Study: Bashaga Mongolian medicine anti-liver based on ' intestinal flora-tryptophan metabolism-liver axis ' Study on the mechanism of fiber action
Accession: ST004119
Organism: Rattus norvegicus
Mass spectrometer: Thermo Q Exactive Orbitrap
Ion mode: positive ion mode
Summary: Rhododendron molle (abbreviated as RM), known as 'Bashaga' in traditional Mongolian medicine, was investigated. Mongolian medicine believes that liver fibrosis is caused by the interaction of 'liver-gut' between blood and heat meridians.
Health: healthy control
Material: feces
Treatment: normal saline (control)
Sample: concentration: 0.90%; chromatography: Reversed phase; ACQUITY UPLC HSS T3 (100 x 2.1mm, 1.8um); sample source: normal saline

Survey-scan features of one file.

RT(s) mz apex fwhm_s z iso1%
146 268.1183 1.1e6 6 - -
146 174.0765 1.1e6 12 - -
146 200.1285 1.1e6 10 - -
146 126.0554 1.0e6 12 - -
146 426.1978 9.7e5 10 - -
146 181.0974 9.3e5 14 - -
146 211.1081 9.3e5 19 - -
146 236.1133 9.3e5 10 - -
146 371.1819 9.0e5 14 - -
146 199.1081 9.0e5 19 - -
146 124.0762 8.9e5 10 - -
146 288.1558 8.6e5 10 - -
146 250.1113 8.6e5 6 - -
146 114.0555 8.5e5 10 - -
146 245.1136 8.4e5 12 - -
146 202.1189 8.4e5 8 - -
146 280.1757 8.3e5 6 - -
146 231.1343 8.2e5 12 - -
146 156.0771 8.2e5 23 - -
146 266.0887 8.2e5 8 - -
146 256.0930 7.8e5 14 - -
146 276.1345 7.8e5 23 - -
146 192.0883 7.8e5 10 - -
146 268.1547 7.7e5 8 - -
146 269.1611 7.6e5 8 - -
146 234.0985 7.5e5 12 - -
146 216.1235 7.5e5 12 - -
146 130.0866 7.4e5 19 - -
146 128.0710 7.3e5 21 - -
146 302.1350 7.3e5 10 - -
146 232.1185 7.2e5 18 - -
146 305.1346 7.1e5 18 - -
146 318.1553 7.0e5 8 - -
146 264.1345 6.7e5 19 - -
146 186.1128 6.6e5 16 - -
146 275.1604 6.4e5 15 - -
146 320.1455 6.3e5 8 - -
146 373.1971 6.1e5 10 - -
146 306.1454 6.1e5 15 - -
146 169.0975 6.0e5 23 - -
146 301.1507 5.9e5 21 - -
146 140.1072 5.6e5 6 - -
146 185.1288 5.4e5 23 - -
146 303.1554 5.4e5 14 - -
146 175.1193 5.2e5 14 - -
146 291.1388 5.2e5 6 - -
146 158.1179 5.0e5 27 - -
146 218.1028 4.4e5 14 - -
146 224.1396 4.3e5 16 - -
146 140.0344 4.2e5 18 - -
146 316.1507 4.2e5 18 - -
146 157.1339 4.2e5 10 - -
146 331.1614 4.2e5 10 - -
146 284.0993 4.0e5 12 - -
146 145.0497 3.8e5 12 - -
146 284.1496 3.6e5 30 - -
146 228.0983 3.6e5 12 - -
146 110.0606 3.4e5 16 - -
146 198.0876 3.3e5 10 - -
146 142.0503 3.3e5 6 - -
146 236.1034 3.2e5 12 - -
146 336.1659 3.2e5 6 - -
146 214.0713 3.2e5 19 - -
146 125.0713 3.2e5 8 - -
146 115.0395 3.0e5 10 - -
146 292.1507 2.6e5 8 - -
146 266.1139 2.2e5 12 - -
148 244.1295 1.6e6 13 - -
148 213.1237 1.5e6 16 - -
148 289.1397 1.4e6 16 - -
148 268.0934 1.4e6 8 - -
148 274.1401 1.4e6 14 - -
148 215.1030 1.4e6 10 - -
148 130.0502 1.3e6 12 - -
148 291.1554 1.3e6 10 - -
148 227.1030 1.3e6 12 - -
148 270.0975 1.2e6 10 - -
148 300.1450 1.2e6 10 - -
148 304.1506 1.1e6 14 - -
148 282.1339 9.4e5 14 - -
148 218.0850 9.3e5 8 - -
148 155.0341 9.2e5 13 - -
148 257.1500 9.1e5 18 - -
148 256.0820 9.1e5 14 - -
148 271.1403 8.6e5 10 - -
148 341.1713 8.0e5 38 - -
148 201.1237 7.4e5 23 - -
148 287.1605 6.8e5 30 - -
148 254.1139 6.6e5 8 - -
148 226.1188 6.4e5 21 - -
148 315.1554 5.8e5 14 - -
148 170.0927 5.7e5 8 - -
148 197.0927 5.6e5 15 - -
148 147.1130 5.6e5 23 - -
148 232.1294 5.3e5 10 - -
148 187.1445 5.0e5 15 - -
148 294.1549 5.0e5 15 - -
148 245.1609 4.8e5 13 - -
148 114.0667 4.5e5 21 - -
148 330.1661 4.2e5 19 - -
148 344.1817 4.1e5 32 - -
148 317.1349 3.7e5 8 - -
148 266.1502 3.6e5 27 - -
148 228.0870 3.5e5 32 - -
148 319.1507 3.5e5 13 - -
148 167.0819 3.2e5 16 - -
148 296.0992 3.2e5 10 - -
148 331.1504 2.7e5 10 - -
148 238.1191 2.7e5 18 - -
148 225.0873 2.6e5 15 - -
151 152.0570 2.3e6 10 - -
151 123.0445 2.2e6 8 - -
151 172.1083 1.9e6 8 - -
151 260.1972 1.5e6 13 - -
151 246.1450 1.5e6 13 - -
151 186.0764 1.4e6 19 - -
151 233.1498 1.3e6 13 - -
151 240.0869 1.3e6 10 - -
151 121.0653 1.2e6 8 - -
151 144.0658 1.1e6 21 - -
151 286.1401 8.6e5 16 - -
151 242.1137 8.6e5 15 - -
151 127.0394 8.0e5 21 - -
151 287.1242 7.8e5 15 - -
151 314.1713 7.8e5 15 - -
151 342.1664 7.4e5 15 - -
151 204.1235 7.0e5 21 - -
151 205.1186 6.9e5 8 - -
151 185.0925 6.6e5 10 - -
151 190.0714 6.0e5 14 - -
151 175.1081 6.0e5 13 - -
151 258.1452 5.5e5 15 - -
151 324.1924 5.3e5 19 - -
151 312.1554 4.1e5 27 - -
151 284.1246 3.9e5 25 - -
151 172.0607 3.7e5 8 - -
151 357.1659 3.6e5 15 - -
151 296.1505 3.3e5 23 - -
151 157.0975 3.0e5 12 - -
151 298.1290 2.5e5 13 - -
151 274.1289 2.3e5 19 - -
153 227.1393 1.9e6 18 - -
153 194.1180 1.8e6 8 - -
153 229.1187 1.7e6 13 - -
153 212.1033 1.6e6 13 - -
153 224.1284 1.5e6 11 - -
153 221.1288 1.3e6 10 - -
153 242.1026 1.3e6 15 - -
153 262.1112 1.3e6 11 - -
153 190.1441 1.2e6 11 - -
153 167.1182 1.2e6 10 - -
153 300.1921 1.2e6 11 - -
153 218.1390 1.1e6 15 - -
153 288.2032 1.0e6 10 - -
153 435.1931 1.0e6 8 - -
153 294.1185 1.0e6 10 - -
153 198.0765 9.9e5 15 - -
153 137.1076 9.3e5 10 - -
153 313.1761 9.3e5 25 - -
153 256.1294 9.0e5 15 - -
153 298.1765 8.1e5 15 - -
153 342.1552 7.3e5 15 - -
153 270.1340 7.0e5 15 - -
153 271.1292 6.8e5 15 - -
153 312.1448 5.7e5 11 - -
153 300.1557 5.6e5 17 - -
153 208.0970 5.4e5 17 - -
153 257.1136 5.3e5 25 - -
153 296.1608 5.2e5 19 - -
153 278.1504 4.8e5 11 - -
153 254.1867 4.7e5 11 - -
153 399.1766 4.6e5 17 - -
153 375.1881 4.3e5 23 - -
153 268.1295 4.2e5 27 - -
153 216.1598 4.1e5 8 - -
153 278.1599 4.1e5 13 - -
153 298.1403 3.8e5 21 - -
153 153.0661 3.8e5 16 - -
153 173.1289 3.8e5 27 - -
153 168.1022 3.6e5 21 - -
153 129.1026 3.6e5 17 - -
153 311.1241 3.4e5 17 - -
153 387.1765 3.3e5 17 - -
153 276.1443 3.3e5 16 - -
153 111.0446 3.2e5 27 - -
153 329.1348 3.2e5 13 - -
153 359.1818 3.1e5 14 - -
153 254.1501 2.8e5 30 - -
153 149.1077 2.6e5 18 - -
153 326.1603 2.6e5 15 - -
155 355.1868 2.3e6 11 - -
155 212.0921 2.2e6 19 - -
155 245.1500 1.8e6 23 - -
155 214.1189 1.8e6 15 - -
155 148.0396 1.3e6 8 - -
155 194.0816 1.2e6 13 - -
155 160.0971 1.2e6 8 - -
155 285.1449 1.2e6 21 - -
155 253.0822 1.0e6 8 - -
155 260.1498 1.0e6 15 - -
